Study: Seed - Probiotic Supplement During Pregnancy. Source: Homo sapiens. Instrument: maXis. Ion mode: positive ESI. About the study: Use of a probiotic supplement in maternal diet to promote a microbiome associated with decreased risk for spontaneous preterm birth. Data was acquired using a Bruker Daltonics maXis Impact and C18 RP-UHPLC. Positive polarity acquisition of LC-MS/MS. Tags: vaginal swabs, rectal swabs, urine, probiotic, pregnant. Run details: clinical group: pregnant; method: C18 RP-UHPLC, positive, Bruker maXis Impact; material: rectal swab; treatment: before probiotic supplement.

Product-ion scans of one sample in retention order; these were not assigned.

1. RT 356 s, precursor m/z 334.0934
77.039, 17
105.034, 695
106.038, 60
149.059, 1000
150.063, 97
151.065, 10
160.990, 283
161.995, 18
179.001, 243
180.003, 18
197.011, 180
198.015, 12
215.022, 81
249.042, 41
267.052, 41
285.064, 15
327.051, 14

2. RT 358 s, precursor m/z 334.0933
77.040, 30
105.034, 721
106.037, 56
149.059, 1000
150.062, 112
151.065, 12
160.991, 284
161.994, 23
179.001, 254
180.004, 19
197.012, 177
198.015, 12
205.016, 10
215.021, 92
249.042, 40
267.053, 44
285.061, 16
327.050, 11

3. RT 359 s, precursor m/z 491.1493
77.040, 14
104.107, 11
105.034, 636
106.037, 52
149.059, 971
150.063, 103
160.990, 158
161.995, 11
179.001, 139
180.005, 16
184.072, 40
197.011, 89
198.014, 11
215.022, 65
249.042, 91
250.045, 12
267.053, 102
268.057, 11
273.076, 31
285.063, 61
301.033, 10
327.052, 34
334.093, 1000
335.096, 100
335.165, 10
336.093, 21
345.061, 48
353.068, 37
371.077, 215
372.080, 52
389.089, 80
390.091, 20
475.102, 512
476.106, 155
477.107, 29
479.101, 10

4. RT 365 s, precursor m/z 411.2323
69.035, 40
93.070, 50
105.034, 50
107.085, 56
125.056, 39
125.096, 50
133.067, 143
135.111, 46
149.057, 65
163.115, 46
179.001, 39
179.105, 39
201.146, 57
245.047, 40
387.160, 46
409.285, 48
409.347, 40
411.234, 1000

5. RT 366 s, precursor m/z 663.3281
107.085, 22
149.058, 29
159.116, 21
211.092, 25
227.126, 35
233.077, 96
247.084, 33
249.110, 123
270.315, 23
335.214, 31
337.102, 1000
337.231, 240
338.107, 97
338.237, 31
339.247, 60
346.205, 22
347.108, 27
347.213, 27
349.196, 111
351.175, 30
351.216, 60
353.095, 69
353.192, 56
353.227, 29
355.212, 37
369.201, 30
371.209, 52
373.225, 77
389.219, 23
437.215, 59
475.226, 113
476.230, 23
525.170, 23
539.192, 29
661.375, 66
663.327, 555

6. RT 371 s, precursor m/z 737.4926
125.096, 13
151.111, 12
227.131, 18
335.209, 12
337.229, 17
423.214, 11
423.273, 13
425.246, 15
437.211, 14
513.250, 11
554.256, 17
674.291, 31
675.295, 12
734.307, 59
734.390, 15
734.467, 11
735.324, 32
735.408, 35
737.494, 1000

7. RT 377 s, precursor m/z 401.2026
91.055, 48
115.959, 45
149.058, 31
271.068, 70
289.080, 54
311.181, 43
312.189, 48
345.140, 427
346.145, 60
353.194, 46
380.315, 57
399.252, 41
401.202, 1000

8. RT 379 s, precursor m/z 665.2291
177.119, 52
311.186, 49
335.211, 52
336.220, 48
337.102, 640
337.229, 101
338.106, 139
351.118, 1000
352.121, 209
353.204, 61
353.231, 62
355.180, 51
357.148, 66
407.236, 43
459.245, 120
515.307, 50
623.350, 54
662.387, 74
663.305, 43
663.361, 152
663.419, 671

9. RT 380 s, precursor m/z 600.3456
95.085, 60
102.069, 68
122.061, 387
134.061, 103
135.098, 59
140.070, 240
152.070, 310
153.075, 67
170.080, 145
188.090, 927
189.094, 129
202.025, 122
206.100, 150
215.122, 60
220.037, 428
230.033, 66
276.062, 479
294.070, 67
331.184, 148
333.207, 72
337.099, 127
357.142, 755
358.148, 168
411.192, 85
498.308, 137
516.304, 1000
517.308, 387
518.321, 89
539.188, 92
546.315, 151
564.322, 80
580.391, 59
586.352, 69
597.347, 116
598.371, 74
600.347, 71

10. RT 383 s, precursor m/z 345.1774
105.033, 391
163.077, 143
174.992, 52
215.039, 133
233.055, 140
289.115, 548
290.120, 54
345.176, 1000

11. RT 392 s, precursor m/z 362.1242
77.040, 25
91.054, 19
105.034, 1000
106.037, 92
160.991, 167
163.074, 430
164.077, 86
179.001, 221
197.009, 140
215.021, 46

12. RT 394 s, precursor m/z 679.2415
163.075, 317
184.073, 87
261.106, 97
309.172, 56
317.208, 47
325.234, 42
327.176, 40
327.251, 47
335.224, 39
336.217, 53
337.102, 1000
337.229, 52
338.107, 253
339.183, 38
345.188, 86
357.169, 33
365.133, 439
365.230, 49
365.269, 38
366.134, 144
367.142, 44
371.163, 72
379.112, 306
380.114, 46
493.317, 45
635.353, 45
676.394, 458
676.893, 271
677.396, 302

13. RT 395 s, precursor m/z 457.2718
313.160, 12
454.187, 32
455.184, 12
457.272, 1000

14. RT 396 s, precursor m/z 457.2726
105.070, 13
109.100, 19
134.099, 12
136.922, 48
147.116, 23
154.933, 19
161.125, 16
172.939, 17
175.146, 14
177.160, 12
185.124, 11
233.113, 11
313.157, 26
333.140, 42
351.148, 35
369.157, 27
370.165, 12
371.156, 16
372.158, 11
387.163, 14
454.187, 106
454.260, 13
454.816, 11
455.188, 23
455.300, 15
457.272, 1000

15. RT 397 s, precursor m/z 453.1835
89.061, 37
105.033, 25
136.922, 107
154.931, 89
157.098, 26
165.088, 29
172.943, 38
271.198, 24
277.217, 40
289.209, 24
291.226, 27
301.179, 25
319.190, 35
331.147, 49
333.138, 92
351.150, 61
355.215, 29
365.142, 84
369.157, 62
371.159, 66
383.153, 52
401.161, 48
412.186, 26
419.171, 71
430.200, 85
437.185, 33
450.289, 30
451.261, 49
451.306, 45
453.184, 1000

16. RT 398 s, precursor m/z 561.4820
81.070, 61
91.054, 41
95.086, 151
97.101, 46
107.085, 57
109.101, 86
119.085, 43
121.101, 53
123.120, 62
133.102, 55
135.116, 52
137.133, 85
149.134, 62
151.146, 55
153.128, 51
165.160, 48
173.132, 90
209.152, 57
223.130, 57
251.201, 50
293.244, 84
307.259, 137
308.258, 42
321.275, 68
322.282, 42
365.130, 64
391.353, 64
405.371, 128
419.380, 125
420.386, 47
431.341, 43
463.375, 78
543.469, 122
544.471, 88
559.375, 602
561.481, 1000

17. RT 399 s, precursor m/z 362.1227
77.040, 27
105.033, 1000
106.037, 63
160.990, 180
161.993, 12
163.074, 595
164.078, 66
179.000, 167
180.003, 13
197.011, 106
198.015, 10
215.020, 62
237.041, 11
243.096, 98
283.024, 11
319.047, 11
323.055, 12
341.065, 17

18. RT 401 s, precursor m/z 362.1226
77.039, 16
105.033, 1000
106.036, 71
160.989, 186
161.993, 15
163.074, 578
164.077, 72
179.000, 155
197.010, 135
198.015, 11
215.021, 64
243.097, 128
277.072, 16
341.068, 16

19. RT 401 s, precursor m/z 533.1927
105.033, 915
106.036, 57
149.058, 94
160.989, 123
163.074, 1000
164.078, 108
178.999, 113
197.010, 83
209.062, 25
215.021, 55
240.088, 57
249.093, 15
277.072, 26
295.080, 29
301.036, 16
301.105, 189
302.109, 20
313.093, 15
319.045, 31
323.055, 28
341.066, 48
359.076, 16
362.123, 402
363.126, 52
381.096, 387
382.099, 69
383.103, 19
399.106, 390
400.111, 85
503.131, 798
504.134, 219
505.136, 48
507.127, 17
521.141, 133
522.143, 34
531.352, 24

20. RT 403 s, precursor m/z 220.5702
77.038, 119
81.034, 99
95.051, 47
105.033, 1000
106.037, 60
117.002, 60
132.973, 79
133.018, 53
147.982, 99
160.989, 529
161.993, 55
165.992, 136
179.000, 650
182.970, 63
184.004, 61
195.943, 58
197.010, 333
212.981, 47
215.022, 159

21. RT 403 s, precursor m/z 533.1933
99.080, 20
105.033, 714
106.037, 68
149.057, 32
160.989, 84
163.074, 956
164.078, 102
179.000, 76
197.010, 63
200.060, 17
209.062, 32
215.022, 30
240.087, 35
249.094, 41
252.071, 22
261.075, 44
277.072, 33
283.025, 43
295.083, 35
301.034, 48
301.105, 265
302.107, 18
319.044, 48
362.122, 549
363.124, 74
381.096, 300
382.099, 60
399.106, 369
400.111, 85
503.130, 1000
504.133, 283
505.135, 61
507.123, 23
521.141, 135
522.142, 39
531.348, 17

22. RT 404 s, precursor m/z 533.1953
99.081, 42
105.034, 807
106.037, 68
160.990, 128
163.075, 1000
164.078, 106
179.001, 104
197.012, 76
200.059, 18
209.063, 37
215.022, 47
240.088, 35
249.094, 26
252.070, 17
261.074, 32
277.073, 23
283.026, 59
295.083, 30
301.036, 55
301.107, 271
302.108, 26
319.046, 74
362.124, 521
363.128, 66
381.098, 344
382.101, 76
399.108, 411
400.110, 96
401.114, 18
503.133, 985
504.136, 296
505.137, 69
507.125, 26
521.143, 193
522.146, 58
531.345, 18

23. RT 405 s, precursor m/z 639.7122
89.060, 203
102.067, 89
121.065, 230
124.081, 106
133.086, 463
144.078, 115
147.079, 97
163.075, 223
165.089, 92
166.089, 123
177.112, 329
184.071, 132
188.100, 131
199.092, 78
247.203, 194
291.229, 149
341.301, 86
343.221, 90
363.173, 97
365.133, 459
366.136, 261
407.201, 240
451.228, 110
495.252, 200
636.359, 115
636.433, 420
636.869, 107
637.361, 694
637.430, 108
637.695, 1000
638.032, 539

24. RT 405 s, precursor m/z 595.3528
85.103, 9
89.062, 51
102.068, 9
121.066, 33
124.082, 11
133.087, 61
144.079, 20
147.082, 13
165.091, 8
166.092, 16
177.113, 30
247.207, 23
271.155, 7
291.234, 14
331.175, 7
365.138, 8
407.206, 27
451.232, 26
452.237, 8
495.258, 18
496.263, 8
592.411, 17
593.344, 119
593.677, 96
595.349, 1000

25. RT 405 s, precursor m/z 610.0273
87.046, 9
89.061, 23
121.065, 17
131.071, 7
133.087, 43
144.079, 17
165.094, 7
166.091, 12
177.114, 26
199.096, 6
247.207, 15
291.233, 7
363.180, 9
365.138, 8
407.206, 18
451.233, 24
495.258, 18
539.285, 7
551.306, 7
595.336, 6
606.426, 12
607.433, 21
608.018, 82
608.352, 82
608.442, 7
610.023, 1000

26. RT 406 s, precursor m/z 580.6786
85.103, 9
89.061, 34
102.069, 10
121.066, 36
124.083, 8
133.087, 63
144.078, 15
147.082, 14
165.093, 11
166.091, 15
177.113, 29
188.104, 8
247.207, 25
291.235, 13
407.206, 24
451.231, 32
495.257, 18
507.279, 8
578.365, 60
578.667, 117
578.867, 37
579.003, 100
580.673, 1000

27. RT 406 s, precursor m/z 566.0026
85.103, 13
87.046, 14
89.062, 55
102.069, 18
121.066, 48
133.087, 75
144.078, 18
147.081, 12
165.092, 18
166.091, 13
177.113, 39
221.141, 11
247.207, 27
291.233, 13
407.206, 27
451.231, 34
495.258, 31
539.282, 11
562.492, 19
563.403, 14
563.496, 39
563.992, 161
564.326, 127
565.997, 1000

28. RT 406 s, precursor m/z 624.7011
133.088, 14
331.956, 15
351.962, 12
365.137, 167
366.140, 33
393.971, 30
413.980, 20
415.975, 21
455.988, 17
475.995, 27
477.991, 47
540.007, 125
541.011, 20
558.020, 34
622.030, 1000
622.391, 24
622.691, 13
622.900, 14
623.033, 209
624.699, 216

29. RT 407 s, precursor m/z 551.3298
85.103, 14
87.046, 15
89.063, 51
102.069, 19
121.068, 41
124.083, 13
133.088, 70
144.079, 23
147.083, 16
165.094, 14
166.092, 19
177.114, 43
221.142, 12
233.073, 14
247.208, 27
287.152, 13
291.236, 13
375.203, 14
407.211, 31
419.230, 12
451.235, 41
452.241, 12
495.260, 23
549.321, 203
549.655, 147
551.327, 1000

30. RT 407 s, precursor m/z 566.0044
85.104, 13
89.062, 42
102.070, 14
121.067, 30
133.089, 53
144.079, 23
147.082, 11
165.094, 12
177.116, 28
188.106, 11
247.208, 25
277.099, 12
331.176, 11
363.185, 16
407.209, 19
451.237, 33
495.263, 22
562.407, 20
562.497, 42
563.410, 37
563.502, 59
563.997, 153
564.331, 130
564.414, 11
566.003, 1000

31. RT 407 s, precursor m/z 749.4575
89.062, 21
102.070, 7
121.067, 11
124.083, 9
133.089, 47
144.079, 6
147.083, 8
155.102, 5
165.094, 12
177.115, 24
221.141, 6
247.210, 22
291.236, 23
451.236, 7
746.446, 14
746.950, 12
747.449, 7
749.455, 1000

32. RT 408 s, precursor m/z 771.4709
89.062, 21
102.070, 5
121.067, 7
124.083, 6
133.088, 38
144.080, 7
165.093, 7
166.093, 7
177.115, 19
247.210, 17
291.235, 16
407.208, 6
451.234, 6
768.463, 14
768.964, 15
769.470, 8
771.468, 1000

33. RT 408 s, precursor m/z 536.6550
89.062, 72
102.071, 27
121.068, 60
124.083, 19
133.089, 85
147.084, 23
177.116, 29
233.073, 18
247.209, 36
271.155, 14
277.099, 16
287.151, 14
407.210, 35
419.228, 19
451.237, 41
463.256, 15
495.263, 30
507.284, 13
534.343, 173
534.645, 249
534.844, 124
534.980, 206
536.651, 1000

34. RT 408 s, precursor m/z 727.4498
87.047, 5
89.063, 20
102.071, 7
121.068, 12
124.084, 9
133.089, 38
144.081, 5
165.095, 6
177.116, 18
247.211, 19
291.238, 14
684.394, 6
724.438, 14
724.941, 13
725.447, 6
727.447, 1000

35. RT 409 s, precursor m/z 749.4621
89.063, 16
121.068, 7
124.084, 5
133.089, 26
144.081, 6
165.094, 5
166.094, 5
177.117, 16
221.144, 5
247.212, 16
291.238, 12
407.214, 6
451.238, 7
495.266, 5
746.451, 16
746.955, 15
747.458, 6
749.461, 1000

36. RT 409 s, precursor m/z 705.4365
89.063, 19
102.071, 7
121.068, 11
124.085, 7
133.090, 34
147.084, 6
165.095, 7
177.117, 16
247.211, 17
291.238, 12
365.143, 16
702.424, 15
702.925, 12
703.429, 7
705.434, 1000

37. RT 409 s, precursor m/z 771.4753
89.063, 15
121.068, 6
124.085, 5
133.089, 31
144.081, 9
146.097, 6
155.104, 6
165.095, 6
166.094, 8
177.116, 13
221.146, 6
247.212, 17
291.237, 14
292.242, 5
407.213, 5
451.239, 6
495.268, 5
705.434, 9
705.935, 7
727.452, 9
727.951, 10
768.460, 16
768.970, 13
769.481, 8
771.474, 1000

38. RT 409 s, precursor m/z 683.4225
89.063, 21
102.070, 7
121.068, 13
124.084, 8
133.089, 33
144.080, 6
147.083, 6
165.095, 8
177.117, 16
247.211, 16
291.236, 12
640.366, 7
680.412, 17
680.913, 12
681.416, 7
683.420, 1000

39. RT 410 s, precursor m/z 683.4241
89.063, 15
121.068, 9
124.084, 6
133.090, 26
144.081, 5
177.117, 10
247.212, 12
291.239, 8
640.366, 6
680.415, 16
680.915, 12
681.417, 6
683.422, 1000

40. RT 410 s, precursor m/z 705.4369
89.063, 10
121.068, 8
133.090, 22
144.081, 5
177.117, 9
247.211, 12
291.239, 10
365.144, 18
702.428, 17
702.931, 11
703.433, 7
705.435, 1000
